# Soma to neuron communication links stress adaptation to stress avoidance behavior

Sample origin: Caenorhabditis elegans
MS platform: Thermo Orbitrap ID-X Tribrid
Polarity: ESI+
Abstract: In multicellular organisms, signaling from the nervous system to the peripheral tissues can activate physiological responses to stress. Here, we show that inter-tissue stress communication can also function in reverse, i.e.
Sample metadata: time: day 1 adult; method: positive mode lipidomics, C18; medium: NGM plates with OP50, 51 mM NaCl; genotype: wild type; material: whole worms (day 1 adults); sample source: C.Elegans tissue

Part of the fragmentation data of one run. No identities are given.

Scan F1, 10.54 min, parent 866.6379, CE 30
++++ [>50%]: 184.0731
++ [5-20%]: 808.5823
+ [<5%]: 396.4598 431.8724

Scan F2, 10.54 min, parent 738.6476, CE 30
++++ [>50%]: 184.0733
+ [<5%]: 86.0964

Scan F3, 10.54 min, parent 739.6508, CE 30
++++ [>50%]: 184.0732
++ [5-20%]: 185.0766 599.5035
+ [<5%]: 86.0962

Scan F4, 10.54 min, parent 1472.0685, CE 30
++++ [>50%]: 184.0733
++ [5-20%]: 185.0770 351.9355 1035.3539 1153.1290 1427.5956

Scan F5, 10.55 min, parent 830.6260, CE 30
++++ [>50%]: 146.9817 647.5011
+++ [20-50%]: 184.0734 771.4924
++ [5-20%]: 185.0770 625.5220 648.5058
+ [<5%]: 95.0856 121.1014 135.1172 489.2409 547.9142 647.3640 647.4034 772.4961

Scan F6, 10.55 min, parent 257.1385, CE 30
++++ [>50%]: 251.0769

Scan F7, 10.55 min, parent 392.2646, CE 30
++++ [>50%]: 149.0231
+++ [20-50%]: 150.0267
++ [5-20%]: 57.0695 61.0426 100.0456 167.0345

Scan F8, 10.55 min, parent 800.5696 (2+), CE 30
++++ [>50%]: 184.0730
++ [5-20%]: 185.0757 186.0781 369.7821 548.3378 609.4952 708.8278 940.9973 1322.3026

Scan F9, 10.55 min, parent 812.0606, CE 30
++++ [>50%]: 184.0731
+++ [20-50%]: 185.0767 186.0778
+ [<5%]: 86.0964 187.0815

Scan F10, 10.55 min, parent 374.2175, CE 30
++++ [>50%]: 93.1158 120.1343 293.3644 321.2841

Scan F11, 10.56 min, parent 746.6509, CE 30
++++ [>50%]: 184.0731
+++ [20-50%]: 185.0762
++ [5-20%]: 127.9380 267.9725

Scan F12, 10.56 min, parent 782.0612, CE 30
++++ [>50%]: 184.0733
+ [<5%]: 86.0964

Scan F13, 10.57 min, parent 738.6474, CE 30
++++ [>50%]: 184.0733
+++ [20-50%]: 185.0767 599.5031
++ [5-20%]: 186.0780 600.5086
+ [<5%]: 86.0965 95.0859 121.1014 124.9993

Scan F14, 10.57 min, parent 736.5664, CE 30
++++ [>50%]: 184.0733
+++ [20-50%]: 185.0775 186.0773
++ [5-20%]: 137.1140 187.0819 228.7621 265.1938 391.9671 559.6852

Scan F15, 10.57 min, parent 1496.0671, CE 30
++++ [>50%]: 184.0733
++ [5-20%]: 441.9031 449.4773 472.7665 1062.9835 1069.0323

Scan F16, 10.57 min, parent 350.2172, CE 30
++++ [>50%]: 63.9893 100.8938 293.1822 311.7417

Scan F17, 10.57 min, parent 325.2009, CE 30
++++ [>50%]: 79.8714 109.1011 137.0969 189.8573

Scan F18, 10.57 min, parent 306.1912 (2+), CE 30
++++ [>50%]: 76.0129 79.4653 126.1389

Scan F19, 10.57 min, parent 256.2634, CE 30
++++ [>50%]: 256.2638
+++ [20-50%]: 81.2904 159.0046
++ [5-20%]: 52.6698 71.3916

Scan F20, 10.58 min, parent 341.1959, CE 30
++++ [>50%]: 61.3968 66.9448 68.9430 320.1624

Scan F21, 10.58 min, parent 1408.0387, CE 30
++++ [>50%]: 184.0734
+++ [20-50%]: 224.2621 503.3636 567.3840 580.1343
++ [5-20%]: 343.7463

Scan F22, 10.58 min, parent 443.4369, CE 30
++++ [>50%]: 69.8802 74.9675 230.0009 285.2092

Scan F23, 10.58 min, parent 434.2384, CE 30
++++ [>50%]: 59.1275 64.4720 115.7893 138.3087 147.1718 157.7277 228.2946 427.1454

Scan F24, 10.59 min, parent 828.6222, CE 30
++++ [>50%]: 184.0732
++ [5-20%]: 770.5688

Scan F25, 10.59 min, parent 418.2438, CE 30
++++ [>50%]: 51.1872 51.3290 63.7947 88.5752 113.7834 283.9479

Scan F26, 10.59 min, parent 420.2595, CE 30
++++ [>50%]: 56.3181 61.1839 99.5569 104.9615 228.3670 349.9790

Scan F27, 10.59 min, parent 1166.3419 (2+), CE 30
++++ [>50%]: 184.0733
+++ [20-50%]: 792.5580
++ [5-20%]: 197.7573 217.2157 502.3260 503.3333 609.4800 733.4738 770.5692 793.5463 852.3712 946.2180 1747.9446

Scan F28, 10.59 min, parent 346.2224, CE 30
++++ [>50%]: 57.8271 60.6586 73.7207 82.6434 95.8467 111.0796 123.9380 194.7275

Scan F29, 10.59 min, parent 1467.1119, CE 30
++++ [>50%]: 184.0731
++ [5-20%]: 185.0770 186.0782 1160.7748

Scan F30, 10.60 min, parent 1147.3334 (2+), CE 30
++++ [>50%]: 184.0733
++ [5-20%]: 272.5531 311.5658 325.3132 396.3197 609.4926 695.8342 733.5019 1408.0339

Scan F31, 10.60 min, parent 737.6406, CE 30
++++ [>50%]: 184.0732
+ [<5%]: 86.0963

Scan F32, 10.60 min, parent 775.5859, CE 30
++++ [>50%]: 184.0731 186.0780
+++ [20-50%]: 185.0765
++ [5-20%]: 187.0804 226.8839 259.2406

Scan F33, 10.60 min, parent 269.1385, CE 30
++++ [>50%]: 74.9349 109.1016 170.0392 262.5331

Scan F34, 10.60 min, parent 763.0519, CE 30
++++ [>50%]: 184.0731
++ [5-20%]: 86.0965 146.9818 260.0938 518.0703 572.4871 590.7722 683.9917

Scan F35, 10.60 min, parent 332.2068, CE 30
++++ [>50%]: 50.1293 53.4338 77.6962 79.8678 87.9194 166.6988 169.0873

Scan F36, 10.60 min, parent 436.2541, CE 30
++++ [>50%]: 66.9638 87.8787 142.8463 175.9563 210.9472 405.8218 412.3256

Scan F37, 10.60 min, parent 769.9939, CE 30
++++ [>50%]: 184.0733
+ [<5%]: 86.0963

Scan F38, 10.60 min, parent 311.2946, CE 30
++++ [>50%]: 75.7336 86.2195 129.6636 184.6432 206.7409

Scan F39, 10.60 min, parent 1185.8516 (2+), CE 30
++++ [>50%]: 184.0734
+++ [20-50%]: 228.1692 269.6060 602.5294 735.4280

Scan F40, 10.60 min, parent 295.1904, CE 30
++++ [>50%]: 61.0668 62.9465 93.0111 155.1493 185.8208

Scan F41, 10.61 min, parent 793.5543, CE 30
++++ [>50%]: 184.0733
++ [5-20%]: 86.0963 146.9816 610.4881
+ [<5%]: 588.5081 609.4839 734.4819 793.5536

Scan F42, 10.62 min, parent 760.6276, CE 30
++++ [>50%]: 577.5632 701.5551
+++ [20-50%]: 184.0729
++ [5-20%]: 86.0964 146.9823 185.0786 186.0786 578.5677 702.5593 760.6300
+ [<5%]: 196.0687

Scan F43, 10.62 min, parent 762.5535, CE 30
++++ [>50%]: 184.0729
+++ [20-50%]: 146.9818
++ [5-20%]: 86.0967 157.9753 217.1351 415.7988 578.5635 579.5694 612.1798 703.5607

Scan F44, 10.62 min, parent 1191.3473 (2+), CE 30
++++ [>50%]: 184.0733
+++ [20-50%]: 502.3258
++ [5-20%]: 181.1572 185.6875 199.2679 215.7921 225.4342 489.2613 609.4803 792.5465 1210.0858 2164.9048

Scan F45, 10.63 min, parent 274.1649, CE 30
++++ [>50%]: 104.6537 180.5623 214.5151 221.1191 252.6834

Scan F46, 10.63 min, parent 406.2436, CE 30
++++ [>50%]: 164.4783 387.6120 401.6133

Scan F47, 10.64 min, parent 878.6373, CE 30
++++ [>50%]: 184.0733
++ [5-20%]: 820.5780
+ [<5%]: 92.9129 239.0787 856.8634

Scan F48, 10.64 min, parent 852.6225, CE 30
++++ [>50%]: 184.0734
++ [5-20%]: 185.0753 502.3319 618.2508 805.8463

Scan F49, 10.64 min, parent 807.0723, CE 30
++++ [>50%]: 184.0732
++ [5-20%]: 86.0963
+ [<5%]: 124.9994 146.9812 185.0768

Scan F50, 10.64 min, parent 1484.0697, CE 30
++++ [>50%]: 184.0732
+ [<5%]: 158.8632 175.3831 185.0768 209.4126

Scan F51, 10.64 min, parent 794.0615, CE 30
++++ [>50%]: 184.0734
+ [<5%]: 86.0963 146.9816

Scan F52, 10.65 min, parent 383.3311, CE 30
++++ [>50%]: 383.3308
+++ [20-50%]: 91.1118 188.0449 310.2543

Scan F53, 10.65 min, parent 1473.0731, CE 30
++++ [>50%]: 184.0732
++ [5-20%]: 185.0774 1106.4573
+ [<5%]: 432.0857

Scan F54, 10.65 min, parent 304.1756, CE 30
++++ [>50%]: 62.6321 68.4298 81.9610 90.5949 138.6830 147.4063 258.0222

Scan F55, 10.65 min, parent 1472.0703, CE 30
++++ [>50%]: 184.0733
++ [5-20%]: 185.0776
+ [<5%]: 184.0522 667.9214 732.5632 770.5680 1046.0034

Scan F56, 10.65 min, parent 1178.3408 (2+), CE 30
++++ [>50%]: 184.0737
+++ [20-50%]: 258.5948 354.9366 609.4881 610.4903 733.4795 792.5455 793.5646 1315.7345
++ [5-20%]: 282.3271

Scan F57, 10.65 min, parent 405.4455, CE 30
++++ [>50%]: 50.7076 61.8022 72.2983 93.1005 156.0405 319.1935

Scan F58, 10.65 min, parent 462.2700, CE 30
++++ [>50%]: 65.8946 102.1282 105.0394 174.2130 260.1018

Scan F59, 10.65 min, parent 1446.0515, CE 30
++++ [>50%]: 184.0732
++ [5-20%]: 196.4315 203.4906 732.5534

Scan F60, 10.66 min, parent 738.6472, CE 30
++++ [>50%]: 184.0734
+ [<5%]: 86.0962
